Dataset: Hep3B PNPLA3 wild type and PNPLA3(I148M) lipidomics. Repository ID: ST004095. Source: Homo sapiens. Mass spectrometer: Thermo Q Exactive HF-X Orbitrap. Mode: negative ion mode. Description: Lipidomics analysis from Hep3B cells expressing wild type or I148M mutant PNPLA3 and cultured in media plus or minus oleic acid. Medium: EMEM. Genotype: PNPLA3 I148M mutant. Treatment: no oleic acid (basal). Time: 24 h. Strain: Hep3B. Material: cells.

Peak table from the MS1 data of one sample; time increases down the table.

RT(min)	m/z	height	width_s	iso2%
20.50	640.5951	5.1e4	26	-
20.52	488.8933	5.7e4	16	-
20.52	230.9859	4.2e4	105	-
20.52	420.9053	4.1e4	22	-
20.52	572.8531	3.9e4	16	-
20.54	588.8976	1.9e5	20	-
20.54	538.9595	1.2e5	22	-
20.54	249.0370	9.5e4	4	-
20.54	624.8683	5.2e4	20	-
20.55	735.5816	1.7e5	20	-
20.55	656.8852	1.6e5	20	-
20.55	280.8985	4.6e4	19	-
20.55	566.9028	3.6e4	17	-
20.56	813.5979	2.6e5	19	17
20.56	274.9766	1.7e5	22	-
20.56	611.5618	1.5e5	27	-
20.56	797.6027	1.3e5	9	-
20.56	622.6226	8.3e4	73	-
20.56	695.6549	5.5e4	12	-
20.56	469.9130	5.5e4	20	-
20.56	273.9804	4.7e4	23	-
20.56	773.6424	3.9e4	14	-
20.56	724.8733	3.7e4	19	-
20.58	762.6014	9.1e4	20	-
20.58	430.0690	8.4e4	26	-
20.58	793.6291	8.0e4	8	-
20.58	604.8719	6.5e4	20	-
20.58	859.5880	6.4e4	17	-
20.58	715.6131	5.6e4	20	-
20.58	241.9959	4.4e4	16	-
20.58	683.6559	3.8e4	19	-
20.59	930.8498	8.1e4	9	-
20.59	956.8656	7.1e4	6	-
20.59	572.9242	5.8e4	20	-
20.59	672.8597	5.0e4	20	-
20.59	714.6238	3.8e4	17	-
20.61	510.8812	9.4e4	20	-
20.61	578.8688	5.9e4	18	-
20.61	296.8922	5.3e4	21	-
20.61	958.8786	4.7e4	4	-
20.61	460.9435	4.6e4	5	-
20.61	324.9683	3.8e4	24	-
20.62	400.9092	1.8e5	24	-
20.62	621.6191	1.5e5	104	-
20.62	470.9719	1.1e5	23	-
20.62	248.9314	5.0e4	10	-
20.62	610.5615	4.1e4	10	-
20.62	692.8561	3.7e4	18	-
20.64	248.8894	2.1e5	5	-
20.64	238.9315	1.8e5	27	-
20.64	635.6348	1.2e5	90	-
20.64	435.8937	5.3e4	25	-
20.65	248.9695	9.9e4	9	-
20.65	248.9361	8.5e4	9	-
20.65	1007.8972	4.2e4	26	-
20.65	224.9988	3.7e4	52	-
20.67	953.7815	8.2e4	6	-
20.67	429.1504	5.8e4	12	-
20.67	228.9633	3.9e4	13	-
20.67	904.8297	3.8e4	4	-
20.67	356.1438	3.8e4	8	-
20.68	929.7815	3.0e5	5	18
20.68	927.7652	5.7e4	4	-
20.68	268.9543	4.2e4	12	-
20.70	893.7376	5.3e4	4	-
20.71	404.9290	1.1e5	13	19
20.71	336.9415	9.3e4	12	-
20.71	215.1284	3.9e4	25	-
20.73	225.0072	9.7e4	9	-
20.73	215.0045	5.9e4	10	-
20.74	299.0262	3.9e4	7	-
20.76	257.0516	4.8e4	6	-
20.76	867.7210	3.7e4	5	-
20.77	223.0281	3.7e4	19	-
20.79	249.0366	1.2e5	5	-
20.79	250.1086	1.2e5	5	-
20.79	247.8195	1.1e5	5	-
20.79	214.3913	8.4e4	20	-
20.79	303.9135	4.6e4	20	-
20.79	210.9986	3.8e4	6	-
20.80	248.9449	2.8e5	17	-
20.80	248.9404	1.1e5	16	-
20.80	248.9843	1.0e5	6	-
20.80	265.9375	3.8e4	13	-
20.82	378.9182	3.0e5	15	-
20.82	446.9055	2.0e5	15	-
20.82	204.9699	1.9e5	16	-
20.82	400.9091	1.4e5	17	-
20.82	332.9218	1.4e5	15	-
20.82	348.9539	8.0e4	26	-
20.82	430.9283	6.8e4	11	-
20.82	464.9547	5.2e4	4	-
20.82	394.8917	4.2e4	15	-
20.82	233.9896	4.0e4	11	-
20.82	581.1378	3.9e4	13	-
20.82	298.9573	3.9e4	14	-
20.83	514.8929	1.2e5	15	-
20.83	248.9360	7.7e4	11	-
20.83	248.9885	7.0e4	33	-
20.83	522.9143	6.7e4	21	-
20.83	407.1686	5.8e4	33	-
20.83	488.8928	5.1e4	12	-
20.83	368.8893	4.1e4	14	-
20.83	324.9681	4.0e4	13	-
20.84	248.8847	1.6e5	11	-
20.84	442.8938	1.2e5	21	-
20.84	458.8675	3.7e4	15	-
20.86	333.9378	8.6e4	15	-
20.86	532.9425	4.7e4	13	-
20.86	571.4763	4.2e4	17	-
20.86	566.9025	4.0e4	18	-
20.88	536.8838	2.0e5	22	-
20.88	649.6504	1.2e5	78	-
20.88	556.8801	6.6e4	14	-
20.88	674.9340	5.0e4	20	-
20.88	352.9878	4.5e4	19	-
20.88	444.8911	4.3e4	18	-
20.88	504.8653	3.8e4	13	-
20.89	470.9717	1.4e5	23	-
20.89	582.8804	8.1e4	20	-
20.89	604.8714	7.4e4	18	-
20.89	453.9258	4.4e4	19	-
20.91	692.8554	4.5e4	16	-
20.92	248.9691	1.1e5	12	-
20.92	932.8653	5.7e4	6	-
20.92	392.9558	5.5e4	12	-
20.92	624.8677	4.7e4	12	-
20.92	285.2070	4.2e4	41	-
20.92	526.8546	4.1e4	8	-
20.92	625.5767	4.0e4	18	-
20.92	542.4862	3.8e4	20	-
20.93	248.8912	1.6e5	7	-
20.93	510.8811	8.4e4	20	-
20.93	606.9472	8.2e4	18	-
20.93	457.3882	7.3e4	23	-
20.93	367.9605	7.1e4	14	-
20.93	280.8985	3.9e4	19	-
20.93	742.9226	3.6e4	16	-
20.95	521.9130	2.6e5	22	-
20.95	499.4354	2.5e5	25	-
20.95	588.8976	1.8e5	20	-
20.95	538.9593	1.2e5	22	-
20.95	672.8591	5.5e4	17	-
20.95	248.9930	5.4e4	12	-
20.95	460.9433	5.2e4	20	-
20.95	512.8786	4.3e4	17	-
20.95	650.8683	3.8e4	17	-
20.95	247.8121	3.8e4	9	-
20.95	486.4226	3.8e4	27	-
20.95	557.5024	3.6e4	17	-
20.95	390.8807	3.6e4	13	-
20.96	436.9492	9.4e4	24	-
20.96	410.9513	5.5e4	20	-
20.98	656.8850	2.0e5	20	-
20.98	401.9253	6.6e4	14	-
20.98	273.9803	4.9e4	20	-
20.98	297.0589	4.7e4	35	-
20.98	457.0775	4.6e4	13	-
20.99	757.6461	4.7e4	21	-
20.99	443.0617	4.0e4	15	-
21.01	578.8686	7.6e4	20	-
21.01	612.5636	6.6e4	24	-
21.01	640.9112	4.9e4	13	-
21.02	528.4697	1.4e5	28	-
21.02	958.8810	1.1e5	5	-
21.02	646.8563	4.4e4	17	-
21.04	639.5930	1.0e5	24	-
21.04	724.8727	5.9e4	17	-
21.04	792.8595	4.3e4	16	-
21.05	813.5976	3.3e5	10	21
21.05	583.5302	2.1e5	25	-
21.05	735.5816	2.0e5	20	41
21.05	762.6014	1.2e5	11	-
21.05	793.6294	1.2e5	10	-
21.05	719.5862	7.2e4	19	-
21.05	1095.8504	4.3e4	4	-
21.07	797.6023	2.2e5	6	12
21.07	859.5873	9.1e4	10	-
21.07	713.6200	8.4e4	23	77
21.07	541.4831	7.1e4	28	-
21.07	769.5705	4.0e4	5	-
21.07	742.6322	3.6e4	14	-
21.08	611.5617	1.6e5	24	-
21.08	556.5016	1.2e5	25	-
21.08	843.5923	4.6e4	5	-
21.08	597.5457	4.6e4	10	-
21.10	274.9765	2.0e5	21	-
21.10	584.5326	1.0e5	24	-
21.10	667.6240	8.1e4	24	-
21.10	569.5143	6.3e4	14	-
21.10	695.6545	5.7e4	23	-
21.11	504.9363	3.4e5	21	-
21.11	932.8654	1.3e5	5	-
21.11	250.1085	1.2e5	16	-
21.11	430.0689	7.5e4	26	-
21.11	572.9242	6.2e4	19	-
21.11	369.9646	4.9e4	20	-
21.11	436.8767	4.7e4	6	-
21.11	248.7129	4.2e4	15	-
21.11	645.1505	4.0e4	103	-
21.11	498.9165	3.8e4	12	-
21.13	374.9065	1.6e5	7	-
21.13	249.0288	1.4e5	8	-
21.13	265.9505	5.7e4	5	-
21.13	376.9037	5.6e4	4	-
21.13	960.8929	4.6e4	11	-
21.13	324.9683	3.8e4	17	-
21.13	326.1873	3.7e4	14	-
21.14	248.8875	2.7e5	8	-
21.14	248.9480	2.4e5	7	-
21.14	248.9749	2.0e5	9	-
21.14	300.9749	1.8e5	208	-
21.14	249.0362	1.5e5	5	-
21.14	247.8197	1.1e5	16	-
21.14	272.0191	5.6e4	9	-
21.14	299.2591	4.0e4	158	-
21.16	267.0098	2.0e5	14	-
21.16	248.9361	9.0e4	8	-
21.16	214.3875	6.7e4	13	-
21.16	650.6538	5.9e4	41	-
21.16	373.0495	5.3e4	11	-
21.16	250.1164	4.7e4	9	-
21.16	247.8120	3.9e4	11	-
21.17	931.7973	1.6e5	5	27
21.19	228.9632	3.6e4	12	-
21.20	429.1503	5.8e4	9	-
21.22	362.9408	1.2e5	13	-
21.22	248.8837	1.1e5	7	-
21.22	225.0073	6.5e4	6	-
21.23	248.9845	7.2e4	10	-
21.23	336.9416	5.4e4	12	-
21.23	304.9140	4.7e4	13	-
21.24	249.0323	2.1e5	10	-
21.24	334.9972	2.0e5	18	-
21.24	879.7657	1.9e5	4	-
21.24	248.9796	7.5e4	10	-
21.24	317.9511	7.4e4	16	-
21.24	404.9288	7.2e4	12	-
21.24	215.0045	4.2e4	12	-
21.24	371.0444	3.7e4	4	-
21.26	221.8785	7.2e4	20	-
21.26	357.0111	5.3e4	14	-
21.26	328.9803	4.0e4	20	-
21.26	503.8814	3.7e4	5	-
21.27	306.9189	2.0e5	8	-
21.27	248.8916	1.4e5	9	-
21.27	514.8931	1.3e5	6	-
21.27	308.9159	8.1e4	8	-
21.27	460.1186	3.8e4	20	-
21.27	322.8930	3.7e4	5	-
21.29	374.9066	1.5e5	10	-
21.29	468.8966	1.1e5	9	-
21.29	556.8802	5.1e4	5	-
21.29	488.8929	4.6e4	5	-
21.31	442.8938	1.3e5	11	-
21.31	582.8805	6.9e4	7	-
21.31	526.8550	5.2e4	4	-
21.31	1008.9001	4.0e4	40	-
21.31	458.8675	4.0e4	6	-
21.32	249.0281	6.9e4	7	-
21.32	624.8678	5.3e4	11	-
21.32	740.8475	3.6e4	23	-
21.33	724.8728	6.0e4	26	-
21.33	751.7167	4.0e4	11	-
21.35	715.6132	7.2e4	23	-
21.35	674.9345	5.4e4	29	-
21.35	738.5825	5.2e4	25	-
21.35	692.8567	3.6e4	5	-
21.38	843.5927	3.9e4	20	-
21.39	737.5806	1.0e5	16	-
21.41	719.5861	7.4e4	26	-
21.41	1095.8512	3.7e4	19	-
21.42	797.6027	2.2e5	12	17
21.42	793.6293	1.5e5	10	-
21.42	762.6011	1.5e5	23	15
21.42	859.5877	9.9e4	12	30
21.42	777.6339	3.8e4	20	-
21.44	735.5816	2.2e5	26	-
21.44	769.5707	3.6e4	20	-
21.45	716.6160	3.6e4	24	-
21.45	657.4744	3.6e4	20	-
21.47	248.8850	1.0e5	6	-
21.47	776.5442	3.7e4	10	-
21.48	248.9362	5.3e4	14	-
21.48	596.9184	4.3e4	21	-
21.50	578.8687	9.7e4	25	-
21.50	572.9242	5.6e4	27	-
21.50	650.8679	3.9e4	16	-
21.50	541.4637	3.9e4	16	-
21.51	663.6661	1.1e5	71	-
21.51	960.8953	9.5e4	5	-
21.51	604.8716	7.9e4	19	-
21.51	469.9129	5.4e4	26	-
21.51	572.8527	4.1e4	19	-
21.51	528.9307	4.1e4	15	-
21.51	203.9405	4.1e4	20	-
21.53	588.8977	2.1e5	28	-
21.53	249.0353	1.3e5	17	-
21.53	460.9433	4.3e4	18	-
21.53	714.8445	4.0e4	22	-
21.53	498.9156	3.9e4	13	-
21.54	294.9501	2.4e5	28	-
21.54	646.8564	6.3e4	25	-
21.56	248.8890	1.5e5	12	-
21.56	248.9929	4.9e4	12	-
21.56	392.9560	4.5e4	14	-
21.57	485.4198	1.0e5	27	-
21.57	248.9760	9.3e4	10	-
21.57	606.9470	8.1e4	27	-
21.59	656.8852	2.3e5	24	-
21.59	274.9767	2.0e5	24	-
21.59	436.9493	9.2e4	78	-
21.59	401.9253	6.8e4	17	-
21.59	640.5955	6.6e4	9	-
21.59	296.8924	6.4e4	19	-
21.59	410.9514	6.2e4	9	-
21.59	273.9804	5.6e4	24	-
21.59	369.9647	4.9e4	9	-
21.59	723.6859	4.0e4	23	-
21.59	742.9224	3.9e4	21	-
21.59	688.9570	3.8e4	23	-
21.59	580.8659	3.8e4	9	-
21.59	330.0361	3.6e4	17	-
21.59	1017.8368	3.6e4	9	-
21.60	538.9596	1.2e5	29	-
21.60	214.3889	7.3e4	27	-
21.60	285.0315	4.4e4	16	-
21.60	553.5018	3.8e4	18	-
21.60	272.0193	3.7e4	9	-
21.62	510.8812	9.0e4	17	-
21.62	546.9265	4.1e4	10	-
21.62	436.8767	4.0e4	5	-
21.62	295.9513	3.8e4	15	-
21.63	672.8593	5.6e4	25	-
21.63	792.8607	4.3e4	22	-
21.63	486.4226	3.8e4	16	-
21.63	503.9356	3.8e4	22	-
21.65	527.4668	3.5e5	57	-
21.65	555.4987	2.6e5	30	-
21.65	248.8922	1.0e5	7	-
21.65	500.4386	9.6e4	25	-
21.65	473.2825	5.1e4	22	-
21.65	751.7172	4.1e4	4	-
21.65	482.3357	4.1e4	13	-
21.65	457.0777	3.7e4	14	-
21.66	536.8839	1.7e5	28	-
21.66	367.9605	5.4e4	22	-
21.66	696.6579	4.6e4	8	-
21.66	364.8788	4.4e4	27	-
21.66	514.4543	3.8e4	26	-
21.68	250.1087	8.7e4	17	-
21.68	376.9035	5.0e4	16	-
21.68	512.8788	4.3e4	25	-
21.68	554.9333	4.2e4	14	-
21.68	460.1183	4.0e4	7	-
21.71	907.7971	1.8e5	3	-
21.71	332.9219	1.4e5	20	-
21.72	362.9411	7.6e4	14	-
21.74	336.9414	5.7e4	8	-
21.74	404.9293	5.2e4	10	-
21.75	472.9169	3.8e4	24	-
21.78	378.9183	2.5e5	27	-
21.78	367.9066	1.3e5	21	-
21.78	559.4396	7.8e4	19	-
21.78	511.4731	7.5e4	16	-
21.78	435.8939	5.6e4	35	-
21.78	587.4716	5.5e4	30	-
21.78	636.6382	5.0e4	17	-
21.78	748.7640	3.8e4	14	-
21.78	503.8813	3.6e4	22	-
21.78	469.4261	3.6e4	15	-
21.80	484.9998	1.6e5	15	-
21.80	677.6818	1.5e5	14	-
21.80	241.9960	1.3e5	9	-
21.80	531.4085	6.9e4	18	-
21.80	398.3720	5.6e4	16	-
21.80	673.4814	5.0e4	11	-
21.80	608.6071	4.9e4	17	-
21.80	329.2333	4.7e4	20	-
21.81	374.9066	1.6e5	15	-
21.81	483.4420	9.2e4	73	-
21.81	775.7907	5.8e4	15	-
21.81	539.5049	5.4e4	10	-
21.81	247.8195	4.8e4	4	-
21.81	312.1720	4.7e4	69	-
21.81	567.5361	4.5e4	15	-
21.81	265.9507	4.4e4	13	-
21.83	523.5095	2.1e5	25	-
21.83	691.6973	1.4e5	16	15
21.83	470.9720	1.4e5	41	-
21.83	579.5722	1.3e5	15	-
21.83	455.4106	9.2e4	19	-
21.83	249.0349	7.9e4	4	-
21.83	552.5444	7.1e4	19	-
21.83	401.9253	7.0e4	17	-
21.83	747.7597	6.9e4	15	-
21.83	242.9944	6.1e4	5	-
21.83	555.4796	4.3e4	20	-
21.83	739.7182	4.2e4	36	-
21.83	767.7495	4.0e4	12	-
